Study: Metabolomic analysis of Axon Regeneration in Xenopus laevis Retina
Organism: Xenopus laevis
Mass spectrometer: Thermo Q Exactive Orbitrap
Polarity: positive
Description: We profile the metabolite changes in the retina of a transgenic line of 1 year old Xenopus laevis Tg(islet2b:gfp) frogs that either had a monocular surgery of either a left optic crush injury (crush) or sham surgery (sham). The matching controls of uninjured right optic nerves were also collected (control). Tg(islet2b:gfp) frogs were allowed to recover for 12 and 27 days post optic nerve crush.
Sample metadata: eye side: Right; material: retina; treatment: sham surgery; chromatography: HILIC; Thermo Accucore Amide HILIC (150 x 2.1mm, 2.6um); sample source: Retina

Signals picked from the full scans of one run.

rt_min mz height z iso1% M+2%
3.03 268.169 1.9e5 - - -
3.03 374.340 1.9e5 - - -
3.03 200.237 1.9e5 - - -
3.03 204.174 1.7e5 - - -
3.03 200.200 1.6e5 - - -
3.03 257.164 1.6e5 - - -
3.03 144.138 1.6e5 - - -
3.03 184.112 1.5e5 - - -
3.03 164.143 1.5e5 - - -
3.03 242.247 1.4e5 - - -
3.03 220.169 1.4e5 - - -
3.03 110.071 1.3e5 - - -
3.03 328.320 1.3e5 - - -
3.03 119.118 1.3e5 - - -
3.03 210.127 1.2e5 - - -
3.03 229.169 1.2e5 - - -
3.03 223.180 1.2e5 - - -
3.03 212.200 1.1e5 - - -
3.03 388.392 1.1e5 - - -
3.05 324.150 1.3e6 - - -
3.05 299.305 1.0e6 1 18 -
3.05 155.154 9.8e5 1 11 -
3.05 271.273 9.7e5 1 19 -
3.05 228.268 9.4e5 1 21 -
3.05 258.278 8.6e5 1 19 -
3.05 69.045 8.6e5 - - -
3.05 313.320 8.5e5 1 20 -
3.05 286.309 8.3e5 1 22 -
3.05 346.221 6.7e5 - - -
3.05 230.247 6.5e5 1 15 -
3.05 139.123 6.3e5 - - -
3.05 352.181 6.2e5 - - -
3.05 198.127 6.1e5 1 16 -
3.05 285.289 6.0e5 1 23 -
3.05 599.388 6.0e5 1 35 -
3.05 268.211 5.7e5 - - -
3.05 208.169 5.5e5 - - -
3.05 111.092 4.7e5 - - -
3.05 199.180 4.5e5 - - -
3.05 402.356 4.4e5 - - -
3.05 155.117 4.3e5 - - -
3.05 308.242 4.2e5 - - -
3.05 360.237 3.9e5 - - -
3.05 193.133 3.7e5 - - -
3.05 378.197 3.6e5 1 29 -
3.05 189.138 3.2e5 - - -
3.05 366.291 2.6e5 - - -
3.05 203.154 2.6e5 - - -
3.05 635.365 2.6e5 - - -
3.05 285.327 2.6e5 - - -
3.05 153.138 2.4e5 - - -
3.05 242.283 2.4e5 - - -
3.05 430.388 2.3e5 - - -
3.05 244.226 2.2e5 - - -
3.05 242.153 2.1e5 - - -
3.05 213.138 2.0e5 - - -
3.05 708.487 2.0e5 - - -
3.05 213.195 1.9e5 - - -
3.05 195.185 1.9e5 - - -
3.05 190.158 1.8e5 - - -
3.05 369.382 1.8e5 - - -
3.05 332.270 1.7e5 - - -
3.05 181.169 1.7e5 - - -
3.05 188.164 1.5e5 - - -
3.05 91.054 1.5e5 - - -
3.05 244.263 1.5e5 - - -
3.05 176.143 1.5e5 - - -
3.05 71.082 1.4e5 - - -
3.05 306.305 1.4e5 - - -
3.05 179.154 1.4e5 - - -
3.05 203.138 1.4e5 - - -
3.05 312.216 1.3e5 - - -
3.05 165.138 1.2e5 - - -
3.05 362.304 1.2e5 - - -
3.05 227.124 1.1e5 - - -
3.05 286.273 1.1e5 - - -
3.05 205.169 1.1e5 - - -
3.05 374.325 1.1e5 - - -
3.05 233.164 1.1e5 - - -
3.05 236.200 1.1e5 - - -
3.05 234.185 1.1e5 - - -
3.05 378.302 1.1e5 - - -
3.05 113.071 1.1e5 - - -
3.07 236.150 7.0e5 1 14 -
3.07 243.148 6.8e5 1 16 -
3.07 250.104 5.7e5 - - -
3.07 250.200 5.4e5 - - -
3.07 209.164 3.5e5 - - -
3.07 270.184 2.5e5 - - -
3.07 233.174 2.4e5 - - -
3.07 778.535 2.3e5 1 45 -
3.07 279.130 1.6e5 - - -
3.07 89.618 1.4e5 - - -
3.07 196.144 1.4e5 - - -
3.07 211.180 1.3e5 - - -
3.07 792.588 1.2e5 - - -
3.07 274.273 1.2e5 - - -
3.07 330.299 1.1e5 - - -
3.07 278.232 1.1e5 - - -
3.07 210.159 1.1e5 - - -
